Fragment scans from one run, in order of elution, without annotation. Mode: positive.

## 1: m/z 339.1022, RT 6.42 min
{"m_z": [121.967, 139.834, 142.941, 144.939, 167.060, 200.115, 212.125, 236.177, 245.076, 270.969, 292.142, 298.131, 299.180, 301.137, 302.148, 305.258, 316.719, 322.316, 324.311, 337.099, 337.326],
 "h": [38, 56, 95, 47, 61, 51, 46, 35, 52, 40, 16, 27, 35, 100, 29, 15, 36, 27, 16, 27, 57]}

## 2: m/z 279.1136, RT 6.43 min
{"m_z": [121.030, 149.026, 149.094, 150.023, 151.031, 169.041, 177.146, 191.126, 191.189, 205.083, 233.078, 234.147, 259.087, 277.169, 277.219],
 "h": [14, 100, 4, 20, 22, 19, 16, 13, 9, 19, 16, 8, 17, 11, 14]}

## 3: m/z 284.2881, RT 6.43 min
{"m_z": [123.120, 129.097, 141.096, 149.115, 151.149, 155.044, 156.074, 187.169, 195.025, 196.975, 223.207, 230.218, 252.882, 263.904, 264.904, 278.735],
 "h": [100, 45, 51, 78, 69, 75, 57, 72, 29, 65, 54, 62, 71, 65, 65, 9]}

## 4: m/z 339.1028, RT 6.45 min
{"m_z": [108.101, 142.937, 145.025, 163.112, 181.123, 183.220, 189.043, 209.930, 245.088, 259.083, 300.172, 301.139, 310.275, 337.113, 337.253, 337.297],
 "h": [49, 67, 29, 49, 71, 24, 41, 40, 39, 54, 47, 100, 64, 90, 86, 84]}

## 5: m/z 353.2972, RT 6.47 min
{"m_z": [107.917, 141.103, 155.121, 172.090, 214.954, 223.100, 244.024, 279.796, 289.268, 293.170, 294.121, 295.293, 311.159, 313.290, 313.892, 315.781, 332.312, 349.852, 350.340, 351.243, 351.285, 351.341],
 "h": [53, 47, 47, 47, 47, 71, 39, 54, 66, 52, 45, 49, 51, 42, 43, 54, 59, 53, 47, 53, 100, 74]}

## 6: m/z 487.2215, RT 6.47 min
{"m_z": [120.089, 133.091, 191.109, 222.138, 239.148, 243.785, 247.167, 264.124, 287.143, 301.180, 327.742, 353.172, 360.083, 365.150, 407.336, 438.366, 446.150, 484.282, 485.114, 485.289, 485.377, 487.223],
 "h": [31, 25, 32, 24, 42, 20, 21, 20, 23, 22, 21, 22, 22, 38, 68, 21, 22, 32, 27, 100, 24, 22]}

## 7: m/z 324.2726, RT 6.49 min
{"m_z": [153.095, 177.971, 189.128, 233.077, 264.146, 265.270, 268.263, 278.177, 279.197, 284.297, 285.154, 285.278, 286.284, 292.989, 293.923, 306.267, 322.322],
 "h": [37, 37, 37, 33, 43, 38, 39, 16, 40, 28, 39, 100, 30, 36, 32, 14, 9]}

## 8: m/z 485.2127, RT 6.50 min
{"m_z": [96.998, 133.093, 193.181, 221.142, 229.201, 239.152, 273.158, 277.179, 278.854, 337.253, 358.119, 407.342, 408.333, 423.335, 425.274, 447.176, 461.226, 468.335, 474.284, 482.809, 483.312, 483.376],
 "h": [38, 35, 39, 39, 37, 43, 41, 39, 36, 40, 37, 86, 56, 43, 40, 40, 42, 36, 40, 39, 100, 61]}

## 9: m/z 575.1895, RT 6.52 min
{"m_z": [125.944, 142.936, 178.053, 221.125, 239.088, 261.106, 276.206, 295.225, 355.255, 423.139, 455.328, 471.324, 485.273, 496.445, 498.936, 517.086, 540.320, 546.653, 571.852, 571.966, 572.852, 573.397],
 "h": [58, 48, 50, 49, 50, 49, 50, 49, 44, 58, 100, 66, 53, 73, 44, 51, 56, 52, 50, 62, 49, 64]}

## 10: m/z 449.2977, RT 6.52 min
{"m_z": [133.088, 135.003, 168.896, 194.822, 254.138, 276.229, 283.171, 346.307, 365.146, 374.156, 384.181, 391.958, 405.175, 408.181, 429.759, 443.774, 446.301, 446.420, 447.286, 447.319, 447.425, 449.291],
 "h": [38, 38, 40, 46, 53, 39, 37, 47, 34, 33, 36, 38, 32, 45, 38, 60, 32, 70, 42, 45, 100, 32]}

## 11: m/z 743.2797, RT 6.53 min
{"m_z": [199.154, 203.020, 226.959, 315.188, 396.145, 434.247, 441.237, 465.347, 475.147, 483.368, 484.373, 485.391, 554.155, 571.267, 576.291, 599.099, 696.341, 696.840, 714.065, 739.401, 739.932, 741.476],
 "h": [17, 15, 19, 14, 15, 22, 15, 15, 15, 100, 28, 15, 17, 22, 15, 14, 15, 22, 20, 15, 18, 15]}

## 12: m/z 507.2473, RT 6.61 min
{"m_z": [98.037, 155.074, 184.080, 199.086, 215.079, 228.229, 243.076, 245.188, 258.856, 294.923, 367.259, 411.209, 421.222, 431.096, 433.247, 435.225, 465.831, 468.296, 471.350, 475.754, 505.297, 505.441],
 "h": [92, 87, 71, 71, 71, 85, 80, 72, 75, 74, 82, 77, 100, 72, 71, 75, 80, 69, 72, 75, 77, 74]}

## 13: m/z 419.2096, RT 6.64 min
{"m_z": [79.939, 96.098, 109.107, 127.043, 132.105, 135.044, 218.142, 271.152, 293.152, 333.168, 354.164, 368.098, 379.002, 380.247, 389.079, 403.194, 409.689, 413.270, 414.375, 416.371, 416.914, 417.376],
 "h": [24, 35, 42, 35, 24, 28, 27, 24, 29, 35, 24, 27, 38, 28, 24, 30, 35, 26, 24, 75, 28, 100]}

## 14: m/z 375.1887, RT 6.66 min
{"m_z": [209.051, 238.946, 258.158, 275.191, 283.264, 311.270, 314.100, 322.253, 327.255, 338.327, 346.202, 348.189, 353.217, 370.772, 371.282, 372.353, 373.263, 373.357, 373.655],
 "h": [58, 72, 66, 27, 50, 25, 52, 55, 77, 73, 100, 66, 62, 36, 19, 42, 55, 70, 20]}

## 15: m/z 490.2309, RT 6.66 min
{"m_z": [229.162, 234.147, 254.145, 257.168, 287.183, 298.168, 358.016, 369.906, 375.276, 387.153, 391.221, 394.692, 396.156, 407.111, 429.412, 487.246, 487.310, 487.365, 487.703, 487.799, 487.914, 488.437],
 "h": [62, 54, 51, 50, 73, 51, 51, 51, 53, 51, 72, 56, 55, 59, 62, 56, 67, 100, 51, 78, 62, 60]}

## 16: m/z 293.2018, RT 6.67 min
{"m_z": [100.051, 111.117, 130.916, 135.007, 142.125, 153.075, 158.119, 158.139, 160.134, 161.142, 177.997, 195.099, 200.954, 207.171, 235.128, 241.923, 267.074, 272.740, 273.224, 274.211],
 "h": [25, 9, 13, 28, 8, 26, 8, 21, 100, 21, 20, 24, 20, 15, 16, 21, 14, 8, 18, 26]}

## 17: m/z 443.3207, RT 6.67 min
{"m_z": [107.087, 109.946, 121.072, 142.121, 147.076, 165.093, 227.124, 241.200, 257.241, 275.260, 305.198, 309.271, 310.277, 311.281, 313.201, 321.193, 337.215, 351.196, 351.801, 401.274, 441.270, 441.770],
 "h": [72, 79, 71, 72, 59, 72, 90, 100, 62, 71, 72, 91, 71, 62, 83, 69, 67, 62, 71, 79, 79, 81]}

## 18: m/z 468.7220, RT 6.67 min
{"m_z": [102.076, 132.994, 179.109, 213.227, 226.938, 251.898, 257.251, 268.967, 306.117, 309.188, 309.286, 359.018, 397.238, 413.302, 445.267, 448.308, 449.214, 457.310, 465.097, 466.326, 466.543, 467.215],
 "h": [50, 67, 61, 83, 52, 61, 65, 56, 74, 64, 89, 56, 55, 71, 100, 52, 82, 61, 77, 70, 59, 50]}

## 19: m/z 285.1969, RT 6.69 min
{"m_z": [98.981, 107.089, 124.124, 127.110, 135.005, 135.121, 159.144, 159.800, 164.156, 217.077, 221.118, 221.228, 223.206, 224.976, 239.127, 243.036, 247.236, 268.256, 269.140, 283.170],
 "h": [100, 88, 82, 53, 45, 86, 92, 12, 75, 67, 63, 73, 92, 65, 76, 86, 100, 96, 84, 84]}

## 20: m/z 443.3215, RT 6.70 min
{"m_z": [124.122, 141.076, 145.020, 166.089, 210.995, 220.181, 221.165, 223.135, 296.946, 309.288, 311.277, 316.191, 327.670, 340.703, 400.322, 409.278, 423.343, 440.360, 441.260, 441.318, 441.767, 443.327],
 "h": [37, 46, 54, 41, 43, 55, 39, 55, 38, 76, 39, 39, 41, 60, 37, 42, 43, 72, 62, 51, 43, 100]}

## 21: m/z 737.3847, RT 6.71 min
{"m_z": [174.024, 176.181, 190.120, 199.122, 221.133, 239.235, 243.163, 247.092, 263.135, 281.255, 283.264, 296.268, 298.251, 304.150, 339.210, 383.696, 466.141, 481.784, 514.360, 563.359, 690.287, 734.440],
 "h": [56, 45, 59, 100, 63, 49, 53, 58, 73, 56, 64, 49, 59, 51, 50, 61, 48, 68, 76, 50, 52, 60]}

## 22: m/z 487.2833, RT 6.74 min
{"m_z": [211.094, 213.032, 226.914, 255.149, 311.292, 329.213, 351.174, 355.003, 362.943, 365.153, 365.225, 410.144, 425.343, 427.328, 431.389, 439.779, 445.275, 446.191, 449.117, 453.785],
 "h": [67, 70, 38, 77, 39, 52, 23, 20, 100, 35, 44, 65, 61, 58, 55, 42, 38, 77, 52, 59]}

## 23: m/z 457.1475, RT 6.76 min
{"m_z": [141.935, 147.117, 159.114, 171.135, 255.234, 257.139, 265.704, 282.926, 326.928, 347.992, 359.244, 367.663, 375.264, 387.968, 394.059, 407.251, 410.950, 417.369, 454.281, 455.189, 455.227, 455.300],
 "h": [54, 63, 75, 99, 65, 62, 46, 62, 46, 65, 51, 48, 54, 55, 46, 51, 68, 46, 86, 100, 65, 100]}

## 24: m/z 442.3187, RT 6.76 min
{"m_z": [99.044, 104.086, 165.090, 243.278, 246.791, 264.900, 303.088, 308.982, 309.279, 321.207, 385.182, 385.221, 386.159, 387.184, 399.234, 400.091, 401.138, 401.988, 424.313, 433.939, 439.261, 439.369],
 "h": [62, 40, 64, 56, 45, 49, 43, 58, 100, 58, 55, 49, 36, 42, 49, 44, 48, 40, 36, 48, 36, 39]}

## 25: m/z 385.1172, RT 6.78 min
{"m_z": [171.015, 173.861, 260.953, 275.818, 286.956, 291.930, 296.079, 300.285, 301.096, 324.030, 324.331, 342.213, 343.216, 351.789, 352.203, 359.229, 378.730, 380.816, 383.166, 383.224, 383.389],
 "h": [35, 37, 60, 59, 8, 55, 45, 51, 60, 71, 35, 100, 50, 55, 17, 45, 60, 45, 45, 55, 55]}

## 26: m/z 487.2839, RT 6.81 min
{"m_z": [135.007, 145.106, 159.988, 191.180, 199.122, 225.941, 282.274, 382.376, 415.185, 426.008, 442.973, 443.140, 453.302, 453.793, 460.162, 463.253, 467.809, 473.759, 484.272, 485.269, 485.394, 487.289],
 "h": [70, 50, 100, 78, 73, 69, 50, 55, 55, 56, 70, 58, 69, 84, 48, 52, 50, 66, 78, 70, 67, 66]}

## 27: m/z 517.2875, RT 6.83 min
{"m_z": [87.962, 91.061, 96.896, 185.785, 281.081, 293.098, 298.680, 312.279, 334.218, 379.184, 384.180, 394.929, 408.260, 415.096, 453.836, 463.279, 480.841, 497.339, 514.432, 515.305, 515.338, 515.378],
 "h": [83, 73, 85, 71, 100, 86, 69, 59, 58, 93, 83, 58, 86, 61, 68, 59, 85, 58, 98, 64, 88, 86]}

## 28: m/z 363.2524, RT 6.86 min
{"m_z": [120.082, 121.969, 133.086, 135.012, 177.111, 178.114, 186.056, 195.121, 209.043, 229.077, 250.088, 281.247, 282.127, 282.240, 283.244, 297.066, 326.137, 361.122, 361.220],
 "h": [31, 24, 63, 25, 38, 12, 4, 100, 23, 28, 28, 59, 26, 27, 38, 25, 12, 19, 15]}

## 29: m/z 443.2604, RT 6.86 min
{"m_z": [115.057, 159.971, 271.224, 279.226, 341.233, 344.246, 363.034, 383.179, 384.191, 385.185, 393.100, 401.262, 403.673, 421.245, 423.232, 425.212, 425.273, 436.056, 441.257, 441.298, 441.383, 443.262],
 "h": [30, 38, 37, 26, 28, 28, 27, 54, 28, 100, 34, 39, 36, 26, 28, 26, 49, 34, 45, 30, 32, 37]}

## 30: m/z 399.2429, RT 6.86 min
{"m_z": [135.007, 239.180, 254.253, 281.246, 283.281, 309.280, 311.291, 311.825, 312.304, 323.225, 329.336, 343.811, 354.223, 378.076, 384.390, 386.312, 390.996, 397.175, 397.226, 397.278, 397.314, 399.240],
 "h": [42, 32, 25, 100, 35, 32, 81, 28, 76, 28, 33, 25, 44, 48, 34, 38, 26, 34, 23, 27, 31, 31]}

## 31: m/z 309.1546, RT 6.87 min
{"m_z": [155.105, 158.171, 183.177, 189.185, 223.141, 238.223, 240.878, 252.821, 253.210, 267.195, 290.158, 294.069, 294.206, 294.858, 309.157],
 "h": [60, 57, 64, 71, 50, 100, 21, 40, 66, 76, 67, 84, 31, 47, 48]}

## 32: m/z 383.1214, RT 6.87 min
{"m_z": [99.958, 142.938, 184.912, 223.152, 229.068, 234.896, 253.004, 260.105, 269.117, 279.871, 304.278, 310.309, 310.341, 341.216, 342.156, 343.209, 354.066, 363.299, 373.382, 380.797, 381.236, 381.380],
 "h": [63, 68, 55, 71, 63, 63, 100, 29, 64, 70, 36, 57, 64, 66, 63, 71, 68, 55, 41, 32, 61, 54]}

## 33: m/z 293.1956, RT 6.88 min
{"m_z": [128.108, 140.121, 160.134, 161.141, 163.145, 163.908, 215.964, 236.999, 251.001, 254.234, 273.228, 291.196],
 "h": [20, 16, 100, 14, 16, 15, 14, 15, 14, 19, 17, 19]}

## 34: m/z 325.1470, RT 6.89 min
{"m_z": [75.989, 112.124, 125.099, 157.097, 158.935, 167.144, 182.851, 188.078, 200.765, 223.239, 233.131, 265.250, 267.191, 267.276, 269.140, 274.013, 277.095, 285.281, 295.928, 305.313, 323.239, 323.276],
 "h": [38, 29, 38, 37, 43, 28, 35, 34, 25, 37, 52, 31, 29, 19, 52, 34, 34, 39, 30, 20, 36, 100]}

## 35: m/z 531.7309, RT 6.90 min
{"m_z": [174.145, 186.005, 189.171, 225.172, 227.181, 245.141, 258.974, 297.299, 305.157, 332.228, 349.245, 403.729, 435.287, 451.325, 469.325, 493.278, 508.190, 525.549, 528.843, 529.228, 529.420, 529.842],
 "h": [62, 56, 66, 44, 42, 46, 42, 59, 56, 45, 45, 69, 52, 52, 100, 46, 49, 85, 56, 44, 59, 47]}

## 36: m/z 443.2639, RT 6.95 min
{"m_z": [176.865, 177.114, 225.125, 255.233, 309.279, 313.201, 325.300, 326.313, 343.921, 345.983, 381.285, 383.197, 389.192, 399.231, 402.115, 408.710, 418.374, 440.450, 441.270, 441.299, 441.466, 443.260],
 "h": [24, 20, 30, 23, 20, 28, 19, 20, 22, 23, 26, 20, 21, 24, 32, 27, 23, 32, 50, 23, 28, 100]}

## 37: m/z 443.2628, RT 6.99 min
{"m_z": [91.933, 135.010, 142.988, 144.077, 149.198, 161.133, 183.207, 189.115, 231.209, 256.231, 325.311, 351.208, 377.261, 377.980, 385.160, 385.187, 397.945, 409.311, 441.206, 441.263, 441.302, 441.353],
 "h": [89, 75, 66, 100, 59, 87, 61, 72, 66, 72, 70, 72, 59, 62, 64, 64, 61, 69, 66, 77, 77, 90]}

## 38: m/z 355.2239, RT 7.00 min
{"m_z": [181.061, 223.093, 253.851, 279.103, 290.742, 309.301, 312.163, 312.307, 313.296, 313.857, 331.306, 332.305, 336.332, 338.280, 338.313, 339.126, 342.013, 346.691, 351.697, 353.258, 353.307, 353.356],
 "h": [51, 44, 9, 64, 30, 56, 40, 66, 100, 71, 50, 57, 66, 50, 37, 39, 33, 27, 29, 43, 33, 41]}

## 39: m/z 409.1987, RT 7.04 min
{"m_z": [95.087, 179.053, 237.153, 256.081, 293.234, 297.159, 311.299, 318.183, 326.277, 338.950, 340.263, 343.206, 349.174, 363.326, 367.190, 370.251, 378.337, 389.306, 390.296, 396.885, 407.224, 407.269],
 "h": [62, 35, 38, 30, 53, 28, 38, 60, 49, 33, 48, 39, 33, 46, 49, 30, 100, 41, 42, 52, 29, 62]}

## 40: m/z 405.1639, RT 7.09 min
{"m_z": [153.009, 315.264, 321.068, 325.103, 325.270, 326.273, 326.349, 326.378, 327.291, 329.173, 342.203, 344.202, 364.199, 366.862, 378.335, 385.292, 387.314, 403.070, 403.178, 403.214, 403.277],
 "h": [9, 10, 6, 5, 100, 22, 5, 4, 16, 6, 8, 9, 9, 10, 12, 8, 8, 8, 9, 11, 6]}

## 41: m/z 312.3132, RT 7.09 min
{"m_z": [82.909, 88.031, 111.119, 143.031, 161.108, 194.158, 216.078, 226.935, 253.216, 266.255, 267.335, 269.117, 276.274, 294.151, 297.900, 310.355, 312.310],
 "h": [71, 54, 72, 61, 100, 58, 81, 57, 51, 43, 49, 42, 49, 20, 46, 46, 22]}

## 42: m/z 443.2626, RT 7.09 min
{"m_z": [90.093, 98.995, 117.957, 171.023, 207.002, 273.052, 277.062, 279.080, 309.094, 311.293, 317.314, 325.271, 325.339, 402.091, 422.892, 423.232, 425.274, 429.090, 431.993, 440.447, 441.240, 441.295],
 "h": [62, 73, 63, 65, 70, 80, 77, 68, 77, 100, 87, 70, 80, 67, 70, 65, 63, 72, 85, 80, 87, 92]}

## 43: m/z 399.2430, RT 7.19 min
{"m_z": [123.940, 155.962, 157.109, 200.859, 209.818, 221.805, 265.963, 267.162, 278.146, 280.928, 282.906, 283.271, 286.239, 311.296, 319.160, 340.068, 346.906, 363.034, 371.190, 379.335, 397.268, 397.292],
 "h": [92, 57, 72, 54, 77, 74, 59, 62, 77, 59, 95, 69, 54, 100, 57, 62, 66, 66, 69, 64, 70, 69]}

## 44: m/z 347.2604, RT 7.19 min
{"m_z": [131.005, 135.007, 151.095, 151.114, 152.097, 171.112, 172.973, 175.144, 176.011, 205.088, 220.941, 300.223, 301.898, 302.133, 307.270, 327.281, 339.771, 344.172, 344.748, 345.077, 345.107, 345.148],
 "h": [60, 70, 100, 29, 43, 51, 39, 30, 51, 45, 44, 57, 29, 49, 40, 54, 74, 48, 82, 71, 71, 30]}

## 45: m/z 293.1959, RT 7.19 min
{"m_z": [90.979, 96.059, 103.095, 110.979, 140.107, 160.137, 161.137, 162.143, 223.882, 247.129, 247.843, 273.217, 291.111, 293.196],
 "h": [24, 26, 30, 34, 32, 100, 43, 37, 22, 39, 15, 21, 21, 23]}

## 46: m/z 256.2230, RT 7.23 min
{"m_z": [90.960, 174.899, 186.910, 191.913, 215.172, 233.022, 237.223],
 "h": [63, 68, 68, 10, 56, 100, 68]}

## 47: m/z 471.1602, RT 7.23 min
{"m_z": [154.098, 184.034, 195.133, 222.241, 269.222, 279.086, 293.936, 303.223, 332.946, 347.254, 348.981, 349.129, 368.358, 382.788, 398.786, 410.930, 411.366, 453.378, 464.483, 469.252, 469.376, 469.424],
 "h": [63, 41, 57, 47, 37, 49, 40, 47, 100, 63, 54, 53, 60, 43, 49, 64, 47, 50, 36, 46, 51, 43]}

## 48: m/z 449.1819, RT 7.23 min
{"m_z": [139.077, 181.160, 193.897, 239.232, 256.275, 258.276, 295.258, 305.244, 316.000, 333.840, 341.225, 355.370, 369.295, 369.344, 370.299, 381.287, 383.189, 387.251, 409.206, 446.407, 447.271, 447.299],
 "h": [10, 10, 13, 12, 13, 10, 10, 11, 12, 17, 10, 11, 100, 11, 30, 14, 12, 12, 9, 15, 17, 11]}

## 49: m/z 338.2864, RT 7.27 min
{"m_z": [78.085, 111.115, 114.097, 139.150, 143.898, 163.158, 168.984, 224.218, 240.237, 252.236, 254.253, 279.263, 290.894, 296.323, 297.156, 297.190, 303.307, 321.305, 322.317, 336.193, 336.288],
 "h": [80, 75, 67, 87, 72, 87, 97, 100, 74, 39, 84, 57, 75, 56, 66, 41, 69, 44, 52, 44, 69]}

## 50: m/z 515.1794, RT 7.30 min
{"m_z": [131.026, 135.005, 142.943, 155.106, 227.067, 228.067, 284.962, 296.953, 324.264, 352.764, 388.263, 388.937, 391.181, 391.284, 400.083, 435.369, 455.317, 477.165, 482.315, 490.947, 513.321, 513.332],
 "h": [88, 53, 56, 75, 53, 73, 45, 51, 45, 51, 67, 64, 52, 45, 63, 100, 53, 56, 73, 49, 51, 56]}

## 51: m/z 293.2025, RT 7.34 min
{"m_z": [98.098, 98.855, 118.009, 124.115, 142.126, 143.126, 159.092, 160.136, 161.055, 165.088, 181.157, 199.168, 203.985, 226.953, 227.052, 228.190, 255.230, 269.879, 273.215, 274.215, 279.839, 291.207],
 "h": [14, 14, 18, 14, 18, 14, 13, 100, 15, 10, 15, 16, 20, 14, 14, 16, 15, 16, 20, 11, 21, 16]}

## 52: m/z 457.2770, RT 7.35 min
{"m_z": [135.010, 155.069, 191.153, 211.128, 225.155, 234.041, 239.235, 245.222, 256.021, 299.231, 320.188, 323.243, 324.257, 339.269, 339.330, 351.085, 358.710, 417.228, 440.338, 455.202, 455.335, 457.279],
 "h": [57, 47, 61, 58, 46, 63, 49, 53, 43, 59, 57, 63, 59, 56, 52, 47, 68, 52, 59, 65, 100, 54]}

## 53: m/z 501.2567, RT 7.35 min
{"m_z": [137.134, 221.029, 252.878, 267.058, 308.140, 314.185, 361.981, 363.934, 366.028, 410.830, 411.346, 412.817, 425.015, 442.860, 443.245, 456.341, 472.093, 482.343, 483.301, 483.349, 489.190, 499.339],
 "h": [42, 93, 58, 80, 73, 85, 55, 48, 62, 55, 67, 62, 100, 45, 40, 37, 57, 48, 48, 72, 55, 83]}

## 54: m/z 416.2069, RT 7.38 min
{"m_z": [185.045, 185.137, 189.106, 199.117, 226.030, 255.234, 269.235, 277.195, 281.098, 283.693, 293.183, 307.675, 312.293, 313.202, 345.225, 350.019, 353.274, 360.218, 391.260, 405.110, 413.257, 413.323],
 "h": [59, 95, 54, 61, 55, 55, 51, 50, 61, 50, 43, 54, 62, 65, 50, 61, 66, 62, 65, 54, 47, 100]}

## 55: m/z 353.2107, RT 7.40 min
{"m_z": [141.990, 151.068, 160.911, 199.032, 200.171, 218.182, 287.183, 293.177, 303.300, 307.295, 311.120, 311.297, 313.177, 313.298, 314.297, 324.199, 333.310, 337.322, 338.341, 351.211, 351.241, 351.284],
 "h": [62, 45, 48, 57, 75, 60, 53, 60, 52, 58, 55, 56, 56, 100, 52, 70, 49, 51, 57, 47, 70, 94]}

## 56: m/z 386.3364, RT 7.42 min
{"m_z": [165.940, 168.175, 189.021, 199.069, 200.918, 297.148, 298.959, 307.892, 315.925, 328.253, 339.345, 345.229, 350.741, 350.857, 351.397, 366.374, 368.389, 369.387, 380.844, 384.027, 384.191, 384.800],
 "h": [60, 52, 44, 53, 47, 53, 53, 28, 49, 39, 59, 45, 55, 56, 52, 54, 100, 100, 44, 30, 43, 38]}

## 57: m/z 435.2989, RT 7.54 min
{"m_z": [133.084, 166.872, 177.114, 195.123, 197.231, 239.151, 239.891, 250.255, 253.771, 285.277, 286.279, 298.962, 303.286, 345.203, 351.188, 356.966, 361.216, 367.190, 387.239, 419.286, 433.197, 435.298],
 "h": [90, 17, 100, 49, 63, 67, 59, 67, 14, 46, 50, 13, 17, 37, 43, 54, 51, 50, 49, 71, 71, 57]}

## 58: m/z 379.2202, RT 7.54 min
{"m_z": [129.839, 156.041, 187.874, 204.081, 213.817, 243.026, 293.718, 294.134, 313.194, 319.177, 321.185, 358.185, 376.329, 377.314, 377.341],
 "h": [62, 96, 87, 77, 57, 79, 94, 51, 79, 13, 55, 100, 57, 98, 87]}

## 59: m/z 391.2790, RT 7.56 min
{"m_z": [77.053, 121.033, 133.087, 143.050, 147.117, 177.117, 195.121, 195.149, 197.240, 219.104, 238.054, 285.278, 297.334, 314.248, 325.278, 355.340, 388.760, 389.094, 389.188, 389.271, 389.410, 391.279],
 "h": [27, 35, 48, 28, 30, 35, 100, 27, 28, 25, 23, 29, 19, 19, 35, 36, 31, 21, 20, 21, 31, 19]}

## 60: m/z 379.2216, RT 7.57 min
{"m_z": [131.087, 173.080, 193.095, 193.836, 218.981, 250.091, 336.178],
 "h": [100, 93, 86, 89, 89, 70, 75]}

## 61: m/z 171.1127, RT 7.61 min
{"m_z": [151.947],
 "h": [100]}

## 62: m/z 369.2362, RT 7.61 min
{"m_z": [111.119, 135.000, 147.042, 157.000, 159.117, 185.129, 224.099, 298.931, 302.164, 303.251, 325.325, 327.972, 340.156, 343.143, 347.907, 348.003, 355.655, 366.763, 367.247, 367.335, 369.239],
 "h": [79, 68, 43, 87, 74, 53, 96, 72, 98, 100, 62, 66, 21, 70, 34, 57, 28, 51, 81, 62, 57]}

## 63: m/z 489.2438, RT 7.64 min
{"m_z": [109.102, 227.142, 235.965, 301.196, 303.231, 318.375, 362.932, 398.989, 404.778, 413.423, 425.295, 428.320, 444.037, 447.171, 484.667, 486.236, 486.267, 486.390, 486.429, 487.270, 487.325, 487.359],
 "h": [51, 48, 62, 52, 45, 81, 37, 22, 40, 30, 33, 26, 45, 62, 40, 41, 33, 49, 40, 37, 41, 100]}

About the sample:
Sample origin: Homo sapiens
Acquired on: maXis
Sample: method: electrospray ionization (positive), C18 reverse phase, maXis Impact; material: skin swab; clinical group: healthy; extract: ethanol-water (1:1)
Data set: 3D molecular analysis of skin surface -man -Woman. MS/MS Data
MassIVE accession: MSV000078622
